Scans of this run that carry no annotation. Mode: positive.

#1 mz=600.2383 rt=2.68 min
# major (> 20 %)
219.0997, 249.1080, 250.1113, 267.1195
# moderate (5–20 %)
144.0530, 159.0760, 181.0476, 187.0780, 190.0559, 199.0720, 217.0769, 243.0210, 251.1246, 268.1246, 275.0522, 365.1295, 405.1883, 462.1866

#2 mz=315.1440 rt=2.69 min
# major (> 20 %)
105.0320, 149.0583, 211.0745
# moderate (5–20 %)
106.0337, 118.0738, 131.0447, 150.0602, 172.0547, 177.0882, 181.0465, 199.0822, 225.0857, 229.0724, 279.1343, 280.1386, 297.1508, 313.0808, 313.1597

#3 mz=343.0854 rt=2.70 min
# major (> 20 %)
105.0312, 163.0729
# moderate (5–20 %)
108.0164, 164.0758, 181.0459, 341.1915, 343.0887
# minor (≤ 5 %)
91.0530, 106.0353, 165.0881, 188.0821, 191.1401, 211.0672, 220.9962, 234.1281, 277.1765, 323.1190, 325.0868

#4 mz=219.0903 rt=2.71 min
# major (> 20 %)
105.0302, 115.0520, 128.0598, 129.0526, 129.0652, 131.0842, 145.0652, 157.0599, 169.0654, 174.0662, 175.0733, 187.0753, 189.0888, 197.0092, 201.0880, 202.0979, 217.1015
# moderate (5–20 %)
159.0792

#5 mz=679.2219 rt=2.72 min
# major (> 20 %)
337.1013, 365.1336, 366.1355
# moderate (5–20 %)
206.0371, 338.1048, 367.1373
# minor (≤ 5 %)
222.1119, 228.0504, 257.0344, 258.8928, 262.0759, 281.1361, 314.9304, 336.1566, 365.1859, 366.1965, 382.1455, 561.1630

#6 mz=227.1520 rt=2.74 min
# major (> 20 %)
175.0377, 207.0631
# moderate (5–20 %)
101.0373, 134.0332, 147.0425, 149.0226, 176.0408, 192.0389, 208.0659
# minor (≤ 5 %)
91.0522, 121.0260, 121.0988, 135.0443, 164.0429, 167.0687, 167.1060, 194.0462, 209.0649

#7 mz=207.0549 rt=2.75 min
# major (> 20 %)
119.0475, 147.0423, 175.0371
# moderate (5–20 %)
157.0380, 176.0392, 179.0679, 192.0402
# minor (≤ 5 %)
91.0517, 118.0392, 121.0255, 132.0174, 135.0399, 136.0482, 148.0453, 149.0210, 164.0459, 177.0433

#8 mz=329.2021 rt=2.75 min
# major (> 20 %)
105.0326, 149.0580, 155.1024, 312.1885
# moderate (5–20 %)
109.1032, 126.0975, 137.0611, 165.0534, 207.0629, 239.1223, 267.2115, 286.2792, 287.0486, 300.0416, 311.1360, 311.2052, 327.0897, 327.2132

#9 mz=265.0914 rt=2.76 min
# major (> 20 %)
94.9565, 126.0975, 127.1019, 149.0566, 151.1123, 154.0889, 173.0550, 176.0362, 182.0697, 189.0568, 193.0856, 207.0623, 228.1195, 231.0446, 238.9932, 247.1325, 248.1963, 263.1172

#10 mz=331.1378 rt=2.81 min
# major (> 20 %)
105.0314, 149.0572, 287.1242
# moderate (5–20 %)
127.0459, 138.0628, 150.0627, 151.0742, 178.0742, 179.1121, 189.0869, 226.0613, 227.1032, 231.0809, 253.1152, 255.1054, 268.1098, 281.1262, 313.1447

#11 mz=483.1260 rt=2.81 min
# major (> 20 %)
181.0478, 343.0977
# moderate (5–20 %)
110.0359, 138.0294, 140.0463, 153.0526, 182.0509, 199.0537, 207.0610, 231.0635, 283.0794, 313.0908, 325.0898, 344.0999
# minor (≤ 5 %)
108.0175, 164.0501, 232.0600, 345.1283

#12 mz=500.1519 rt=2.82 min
# major (> 20 %)
181.0474, 199.0608, 343.0980
# moderate (5–20 %)
137.0551, 153.0494, 163.0407, 167.0636, 182.0499, 231.0577, 253.0403, 273.0254, 286.0814, 291.0374, 325.0864, 334.1694, 337.1031, 341.1017, 344.1036

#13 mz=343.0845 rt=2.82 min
# major (> 20 %)
105.0318, 163.0729, 181.0471
# moderate (5–20 %)
140.0471, 155.0673, 164.0766, 182.0547, 199.0565, 325.0885, 341.1881
# minor (≤ 5 %)
97.0271, 106.0343, 108.0172, 110.0343, 127.0338, 288.0857, 297.1078, 311.0981

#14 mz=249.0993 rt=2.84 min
# major (> 20 %)
115.0531, 126.0484, 127.0557, 129.0686, 155.0505, 157.0573, 173.0943, 176.8972, 187.0738, 189.0893, 203.0645, 204.0771, 210.0921, 219.1069, 232.0460, 233.0792, 238.9441, 247.0450

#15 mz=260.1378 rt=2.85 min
# major (> 20 %)
93.0271, 119.0321, 125.0933, 141.0172, 145.0487, 160.0601, 161.0609, 172.0579, 186.0749, 188.0534, 189.0595, 209.1595, 227.1236, 245.1346
# moderate (5–20 %)
157.0598, 203.0742, 207.0314, 223.1311

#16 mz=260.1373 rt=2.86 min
# major (> 20 %)
106.0337, 107.0805, 160.0602, 163.1144, 163.1449, 169.1025, 185.1139, 186.0781, 189.0541, 189.1045, 199.1313, 207.1357, 209.1570, 227.1298, 227.1629, 228.1647, 233.0587, 235.9969

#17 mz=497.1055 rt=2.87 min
# major (> 20 %)
181.0475, 343.0986
# moderate (5–20 %)
140.0430, 153.0518, 182.0522, 183.0483, 199.0574, 267.1570, 303.0833, 325.0921, 326.0942, 337.0936, 344.0973, 391.7468, 495.1789
# minor (≤ 5 %)
98.0305, 166.0245, 495.2604

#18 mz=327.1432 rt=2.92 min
# major (> 20 %)
107.0687, 137.0577, 163.0740, 163.1310, 295.1305
# moderate (5–20 %)
94.0394, 103.0518, 105.0692, 107.0467, 133.0618, 135.0813, 138.0612, 151.0732, 164.0748, 164.1348, 264.1142, 285.2809, 296.1353

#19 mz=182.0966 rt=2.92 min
# major (> 20 %)
163.1312
# moderate (5–20 %)
107.0678, 164.1350
# minor (≤ 5 %)
111.0104, 147.0338, 154.0711

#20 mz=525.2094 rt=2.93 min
# major (> 20 %)
137.0576, 327.1554, 365.1339
# moderate (5–20 %)
133.0641, 163.0743, 203.1111, 219.1025, 229.0845, 267.1501, 295.1309, 328.1602, 343.0983, 343.1502, 345.1677, 366.1350, 453.1826
# minor (≤ 5 %)
175.0750, 272.1027

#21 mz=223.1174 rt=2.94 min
# major (> 20 %)
121.1046, 126.0707, 130.0415, 131.0797, 142.0674, 151.0806, 157.0498, 161.0565, 163.0305, 163.1305, 205.1284, 207.0286, 207.1414, 214.1183, 219.0893, 221.0936, 221.1188
# moderate (5–20 %)
131.0342

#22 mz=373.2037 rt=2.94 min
# major (> 20 %)
209.1515, 211.1646
# moderate (5–20 %)
109.0986, 121.1037, 127.0369, 135.0772, 137.0964, 145.0474, 151.1123, 165.1217, 186.1146, 191.1391, 193.1506, 194.1645, 205.0623, 210.1552, 212.1671, 286.1385

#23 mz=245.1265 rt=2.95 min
# major (> 20 %)
107.0842, 125.0939, 171.0997, 189.1124, 190.1138, 227.1249
# moderate (5–20 %)
97.0993, 106.9179, 126.0972, 135.0781, 143.1031, 153.0907, 163.1092, 172.1023, 201.0773, 214.0844, 219.0887, 228.1255

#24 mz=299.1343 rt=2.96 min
# major (> 20 %)
107.0842, 111.0422, 129.0522, 135.0795, 147.0634, 165.0723, 177.0874, 257.2494
# moderate (5–20 %)
91.0555, 103.0344, 105.0325, 119.0874, 130.0619, 181.0972, 183.1024, 205.1135, 258.2457, 281.0828

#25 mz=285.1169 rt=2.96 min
# major (> 20 %)
115.0751, 121.0987, 127.0750, 137.1029, 144.1055, 146.1220, 177.0056, 191.1410, 198.0904, 199.0541, 200.1074, 201.0703, 205.1180, 227.0697, 227.1087, 247.1732, 249.1086, 261.0989

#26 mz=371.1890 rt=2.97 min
# major (> 20 %)
133.0990, 137.0944, 191.1403, 209.1511, 369.2218
# moderate (5–20 %)
105.0677, 107.0454, 107.0809, 109.0991, 121.0988, 134.1007, 138.0967, 149.1324, 163.1463, 173.1300, 189.1224, 192.1464, 217.1209

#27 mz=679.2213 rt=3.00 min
# major (> 20 %)
337.1031, 365.1327, 366.1360
# moderate (5–20 %)
131.0843, 181.0491, 291.0324, 338.1063, 367.2049, 401.1482, 513.1923, 587.1342, 600.1918, 601.1959, 635.1364, 636.1427
# minor (≤ 5 %)
335.1841, 519.1637, 523.3170

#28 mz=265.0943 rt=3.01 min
# major (> 20 %)
173.0577, 190.0599, 205.0843, 217.0831
# moderate (5–20 %)
102.0455, 115.0523, 117.0675, 128.0591, 131.0475, 145.0615, 147.0422, 155.0572, 174.0610, 187.0722, 203.0679, 206.0873, 209.1152, 218.0869

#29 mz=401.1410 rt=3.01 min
# major (> 20 %)
156.0548, 167.0679, 205.0848, 208.0503, 217.0839, 218.0876, 247.0921, 319.0952, 330.1079, 331.1138, 351.1198, 371.1456, 383.1469, 384.1501
# moderate (5–20 %)
229.0823, 248.0792, 267.0615, 291.0985

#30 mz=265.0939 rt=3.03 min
# major (> 20 %)
115.0529, 173.0579, 190.0592, 203.0666, 205.0830, 206.0864, 209.1171, 217.0868, 249.1445, 263.1226
# moderate (5–20 %)
95.0902, 109.0625, 127.0553, 145.0623, 155.0571, 189.1224, 203.1110, 235.0975

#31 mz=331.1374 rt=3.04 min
# major (> 20 %)
105.0310, 149.0579
# moderate (5–20 %)
106.0362, 129.0549, 150.0594, 165.0664, 167.1025, 230.1178, 236.0578, 255.0969, 261.0388, 263.0768, 272.1533, 281.1119, 285.1092, 287.1248, 297.1703, 331.1377

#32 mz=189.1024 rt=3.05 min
# major (> 20 %)
125.0944, 126.0967, 171.0998
# moderate (5–20 %)
97.0991, 107.0840, 143.1051, 153.0894
# minor (≤ 5 %)
98.1025, 101.0568, 108.0875, 128.0293, 133.0982, 135.0791, 154.1235, 157.0473, 167.0353, 168.9654, 173.1309

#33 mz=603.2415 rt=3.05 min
# major (> 20 %)
209.0444, 227.0567, 245.0659, 415.1623
# moderate (5–20 %)
209.0765, 263.0788, 365.1325, 416.1643, 417.1687, 433.1674
# minor (≤ 5 %)
171.0288, 191.0659, 210.0457, 228.0594, 250.0730, 413.1448, 456.1906, 569.2106

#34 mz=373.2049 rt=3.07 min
# major (> 20 %)
135.1150, 193.1563, 211.1670
# moderate (5–20 %)
95.0840, 109.0999, 119.0826, 123.0766, 133.0992, 137.0930, 175.1464, 212.1690
# minor (≤ 5 %)
105.0686, 151.1091, 151.1471, 176.1479, 179.0685, 185.1088, 194.1599

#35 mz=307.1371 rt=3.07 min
# major (> 20 %)
105.0310, 118.9266, 123.0729, 133.0653, 163.0700, 179.0635, 183.1095, 188.0986, 195.0133, 206.1314, 227.1477, 229.0815, 267.0724, 273.1770, 274.0641, 282.1706, 287.0860, 305.1340

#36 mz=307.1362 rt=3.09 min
# major (> 20 %)
109.0605, 137.0927, 149.0592, 150.0634, 165.0908, 180.0127, 184.0227, 186.9905, 195.1022, 201.1112, 216.1437, 235.0907, 255.1638, 269.1755, 273.1766, 289.1385, 291.1547, 305.1368

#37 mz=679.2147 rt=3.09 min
# major (> 20 %)
337.1022, 365.1345, 366.1344
# moderate (5–20 %)
338.1053, 339.1049, 367.1432, 390.2294
# minor (≤ 5 %)
156.0648, 193.0664, 213.0448, 287.1519, 364.7767, 365.1895, 400.9971, 419.1699, 444.1706, 445.1516, 449.1484

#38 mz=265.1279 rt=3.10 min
# major (> 20 %)
107.0475, 125.0971, 127.0661, 142.0840, 163.1121, 167.1108, 172.1774, 173.0599, 175.0906, 185.0462, 207.1001, 207.1412, 209.1140, 217.0682, 219.0819, 230.1449, 247.0889, 263.1207

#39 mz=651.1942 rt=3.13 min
# major (> 20 %)
307.1491, 337.1023
# moderate (5–20 %)
308.1536, 335.1751, 338.1034, 365.1276
# minor (≤ 5 %)
309.1620, 315.1266, 323.2086, 330.1438, 338.2122, 351.0111, 351.2384, 408.2354, 416.1306, 416.6620, 527.1171, 617.6791

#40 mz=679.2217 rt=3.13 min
# major (> 20 %)
337.1028, 365.1329
# moderate (5–20 %)
338.1044, 366.1387, 367.1371
# minor (≤ 5 %)
163.0738, 181.0498, 183.0637, 197.0816, 243.1048, 257.1461, 285.1104, 339.1084, 351.1899, 361.1516, 367.2109, 402.8983, 500.5921

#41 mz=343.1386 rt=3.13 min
# major (> 20 %)
105.0310, 163.0728
# moderate (5–20 %)
164.0774, 181.0505
# minor (≤ 5 %)
104.8986, 106.0360, 125.0593, 189.0487, 193.0967, 195.0660, 197.0565, 203.1082, 256.0855, 261.1242, 297.0788, 302.7893, 325.0233, 327.0713

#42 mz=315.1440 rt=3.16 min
# major (> 20 %)
107.0478, 133.0623, 149.0583
# moderate (5–20 %)
105.0324, 105.0688, 108.0508, 115.0517, 121.0651, 134.0662, 150.0590, 177.0895, 178.0935, 191.1043, 193.1105, 297.1423, 313.1641
# minor (≤ 5 %)
237.1129, 271.2605

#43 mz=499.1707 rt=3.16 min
# major (> 20 %)
164.0807, 177.0851, 185.1123, 235.0205, 247.0652, 259.1265, 263.1650, 275.1051, 313.1232, 324.0956, 326.1138, 337.1016, 338.1091, 381.2251, 390.1193, 404.1083, 496.1811, 496.6827

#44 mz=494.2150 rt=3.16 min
# major (> 20 %)
107.0470, 133.0626, 149.0551, 151.0351, 177.0866, 297.1446, 315.1545, 316.1578
# moderate (5–20 %)
106.0706, 134.0721, 151.0530, 165.0863, 181.0378, 191.1028, 254.0818, 285.2816, 299.1512, 415.1400

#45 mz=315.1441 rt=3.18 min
# major (> 20 %)
105.0317, 107.0478, 133.0628, 149.0582
# moderate (5–20 %)
150.0604, 177.0874, 178.0926, 191.1040, 237.0896, 295.1330, 313.1579
# minor (≤ 5 %)
108.0494, 134.0622, 165.0691, 238.0978, 253.1226, 263.1554, 297.1418

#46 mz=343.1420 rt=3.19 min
# major (> 20 %)
105.0316, 137.0576, 163.0737
# moderate (5–20 %)
94.0398, 106.0355, 122.0368, 133.0617, 164.0766, 175.0713, 181.0472, 199.0598, 203.1054, 341.1608
# minor (≤ 5 %)
103.0529, 295.1353, 311.0790, 325.1035, 341.2627

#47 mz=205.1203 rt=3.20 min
# major (> 20 %)
178.1169
# moderate (5–20 %)
95.0864, 111.0565, 113.9624, 117.9378, 127.0796, 139.1091, 145.0642, 149.0592, 160.0816, 169.0818, 176.0918, 187.0476, 187.0775, 187.0993, 193.0968, 203.0998, 203.1295

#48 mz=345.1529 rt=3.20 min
# major (> 20 %)
105.0316, 137.0570, 163.0736, 181.0463
# moderate (5–20 %)
106.0342, 122.0343, 133.0649, 164.0764, 182.0508, 185.1085, 311.1840, 315.1848, 329.1931
# minor (≤ 5 %)
101.1053, 108.0207, 123.0421, 325.0922, 329.0719

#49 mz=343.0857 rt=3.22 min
# major (> 20 %)
105.0313, 163.0728, 181.0466
# moderate (5–20 %)
106.0349, 132.0978, 149.0574, 164.0764, 238.0521, 238.9977, 267.0139, 283.0228, 326.0864
# minor (≤ 5 %)
123.1126, 226.0614, 254.0565, 265.0145, 283.0697, 329.2053

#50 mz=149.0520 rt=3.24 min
# major (> 20 %)
105.0320
# moderate (5–20 %)
106.0349
# minor (≤ 5 %)
88.0448, 107.0456, 123.0817, 128.0473, 141.0881

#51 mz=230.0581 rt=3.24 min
# major (> 20 %)
105.0317, 149.0581, 211.0946
# moderate (5–20 %)
150.0607, 212.0970
# minor (≤ 5 %)
100.0784, 147.1453, 151.0739, 163.0788, 182.9965, 186.9768, 207.0544, 211.0249, 211.1354, 217.0712, 217.0946, 218.0625, 228.2367

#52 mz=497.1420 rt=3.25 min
# major (> 20 %)
151.0370, 169.0470, 185.0785, 313.0895
# moderate (5–20 %)
186.0806, 295.0789, 337.0996
# minor (≤ 5 %)
125.0583, 152.0413, 153.0521, 170.0513, 184.0694, 211.0566, 275.0898, 279.1346, 296.0813, 297.1443, 314.0935

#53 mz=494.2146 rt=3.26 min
# major (> 20 %)
151.0378, 169.0462, 185.0809, 295.0774, 313.0873
# moderate (5–20 %)
108.0217, 125.0575, 153.0534, 154.0598, 195.0938, 205.0623, 275.0878, 279.1354, 283.1465, 293.0961, 297.1462, 340.1307, 350.0433

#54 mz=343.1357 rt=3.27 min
# major (> 20 %)
105.0318, 163.0733
# moderate (5–20 %)
106.0347, 155.1050, 164.0768, 181.0464, 301.0873
# minor (≤ 5 %)
105.0676, 139.1066, 163.0382, 165.0769, 240.0887, 248.1745, 283.1532, 289.1691, 309.1780, 327.2852, 341.2555

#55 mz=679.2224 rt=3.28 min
# major (> 20 %)
337.1023, 365.1341, 366.1377
# moderate (5–20 %)
338.1030, 367.1373
# minor (≤ 5 %)
95.0476, 133.1042, 193.1271, 205.1192, 301.1758, 307.1674, 337.1945, 339.1054, 346.2076, 351.2159, 365.0651, 439.1314, 549.0219

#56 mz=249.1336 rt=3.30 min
# major (> 20 %)
109.1020, 150.0584, 150.1022, 153.0198, 153.0591, 171.1146, 188.1122, 199.0598, 223.0789, 227.9574, 230.1178, 232.0793, 233.0860, 247.1244

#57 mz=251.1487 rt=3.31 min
# major (> 20 %)
125.0949, 133.0607, 139.0363, 143.0359, 149.0300, 151.1099, 166.0782, 175.1432, 179.0031, 181.0812, 185.1030, 206.1370, 211.0567, 220.1400, 229.0724, 233.0675, 241.0818, 247.9991

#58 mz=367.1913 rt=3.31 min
# major (> 20 %)
365.1338
# moderate (5–20 %)
251.1222, 309.1684, 365.1847
# minor (≤ 5 %)
119.0892, 163.0661, 184.0684, 207.0973, 211.0875, 233.1224, 249.1934, 280.0704, 291.1492, 292.1548, 293.1356, 309.0834, 365.2285

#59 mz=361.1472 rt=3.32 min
# major (> 20 %)
105.0320, 163.0734, 164.0775
# moderate (5–20 %)
152.0670, 167.0667, 177.0844, 291.1986, 309.1988, 344.1502
# minor (≤ 5 %)
95.0476, 107.0825, 133.0675, 139.0738, 145.0953, 195.0742, 206.0857, 207.0814, 307.1922

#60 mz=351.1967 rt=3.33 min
# major (> 20 %)
105.0309, 147.0435, 161.1332, 162.0648, 183.0903, 185.1111, 187.0855, 192.0978, 195.0975, 275.1578, 294.1349, 313.2122, 315.1527, 322.0907, 325.0984, 333.2017, 349.1592, 349.1965

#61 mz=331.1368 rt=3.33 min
# major (> 20 %)
105.0305, 149.0579
# moderate (5–20 %)
150.0603, 151.0734, 152.0792, 156.0547, 170.0707, 189.0905, 193.0939, 248.0742, 249.0930, 253.1224, 255.0983, 256.1036, 257.1141, 278.1737, 287.1244, 288.1301

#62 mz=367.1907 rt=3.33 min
# major (> 20 %)
365.1339
# moderate (5–20 %)
251.1219, 365.1890
# minor (≤ 5 %)
105.0724, 234.1152, 243.0966, 247.1325, 252.1239, 291.1545, 293.0963, 309.1635, 349.2011

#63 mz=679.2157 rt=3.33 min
# major (> 20 %)
337.1014, 365.1326, 366.1346
# moderate (5–20 %)
331.1180, 335.1786, 338.1077, 367.1390, 367.2077
# minor (≤ 5 %)
218.1269, 222.1148, 233.1436, 244.0107, 309.0763, 332.1172, 336.1927, 375.1394, 469.9511, 531.2972

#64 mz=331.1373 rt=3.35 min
# major (> 20 %)
105.0316, 149.0577
# moderate (5–20 %)
106.0358, 135.0772, 150.0607, 165.0687, 213.0900, 213.1102, 244.1288, 277.1800, 279.1030, 313.1618
# minor (≤ 5 %)
123.0464, 159.0794, 192.0538, 209.1106, 235.1423, 275.1611

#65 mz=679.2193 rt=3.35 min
# major (> 20 %)
337.1011, 365.1328, 366.1358
# moderate (5–20 %)
105.0309, 146.0043, 205.0793, 335.1830, 338.1038, 367.1329, 677.3654
# minor (≤ 5 %)
157.0672, 259.1617, 271.1327, 337.2109, 363.2250, 365.1953, 416.2359, 467.2741

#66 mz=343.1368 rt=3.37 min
# major (> 20 %)
105.0319, 163.0731
# moderate (5–20 %)
106.0357, 164.0778
# minor (≤ 5 %)
99.0408, 113.0621, 117.0671, 121.1046, 127.0751, 129.9735, 161.0531, 183.1040, 206.0057, 241.0786, 243.0614, 271.0984, 283.0930, 325.1881

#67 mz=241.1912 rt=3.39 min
# major (> 20 %)
105.0383, 123.1175, 139.1089, 141.1211, 163.0734, 165.1290, 179.0057, 191.0934, 193.0801, 209.0675, 209.1514, 211.0586, 212.0810, 218.0623, 220.0955, 221.0819, 222.0497, 239.1247

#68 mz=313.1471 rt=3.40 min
# major (> 20 %)
105.0320, 149.0585
# moderate (5–20 %)
125.0960, 150.0603, 177.0891
# minor (≤ 5 %)
155.1036, 167.0686, 185.0813, 189.1060, 194.0426, 203.1393, 211.0788, 217.0886, 217.1560, 293.2070, 307.1440, 311.1717, 311.2542

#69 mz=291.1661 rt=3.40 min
# major (> 20 %)
201.1093, 273.1657
# moderate (5–20 %)
100.9853, 111.0433, 119.0777, 129.0527, 130.0517, 161.0640, 170.0862, 175.0800, 183.0992, 201.0196, 201.0788, 202.1110, 222.1089, 231.1352, 255.1667, 261.0804

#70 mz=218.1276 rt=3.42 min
# major (> 20 %)
201.1097
# moderate (5–20 %)
111.0432, 129.0525, 183.1005, 202.1104
# minor (≤ 5 %)
101.0580, 118.0630, 126.0371, 147.0681, 155.1049, 165.0892, 178.0334, 182.0777, 187.0664, 196.0835, 197.0284, 207.1086, 215.0177

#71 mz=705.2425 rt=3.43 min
# major (> 20 %)
181.0469, 365.1341, 366.1306
# moderate (5–20 %)
137.0563, 155.0685, 169.0532, 170.0784, 182.0538, 211.1510, 219.1021, 221.1469, 231.1472, 296.1763, 305.0697, 343.0994, 365.1873, 367.1990, 383.1371

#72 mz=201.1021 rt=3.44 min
# major (> 20 %)
101.0581, 111.0426, 129.0524
# moderate (5–20 %)
102.0605, 112.0456, 130.0549, 137.0917, 147.0646, 155.1004, 156.0988, 157.1046, 165.0906, 183.1011, 183.1470
# minor (≤ 5 %)
105.0044, 116.9595, 169.0429, 176.9695

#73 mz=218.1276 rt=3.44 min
# major (> 20 %)
111.0426, 201.1095, 202.1137
# moderate (5–20 %)
101.0574, 105.0343, 106.0337, 112.0454, 114.9514, 129.0543, 146.0475, 147.9857, 160.9922, 175.0405, 183.1001, 184.1022, 199.0778, 205.0822, 216.1084

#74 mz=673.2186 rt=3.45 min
# major (> 20 %)
151.0357, 181.0473, 199.0578, 313.0916, 343.0985
# moderate (5–20 %)
153.0493, 163.0707, 182.0510, 264.1754, 319.1110, 325.0894, 331.1551, 344.1025, 422.1749, 422.2729, 489.2822, 492.1758, 516.0832

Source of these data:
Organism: Homo sapiens
Acquired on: maXis
Material: skin swab
Title: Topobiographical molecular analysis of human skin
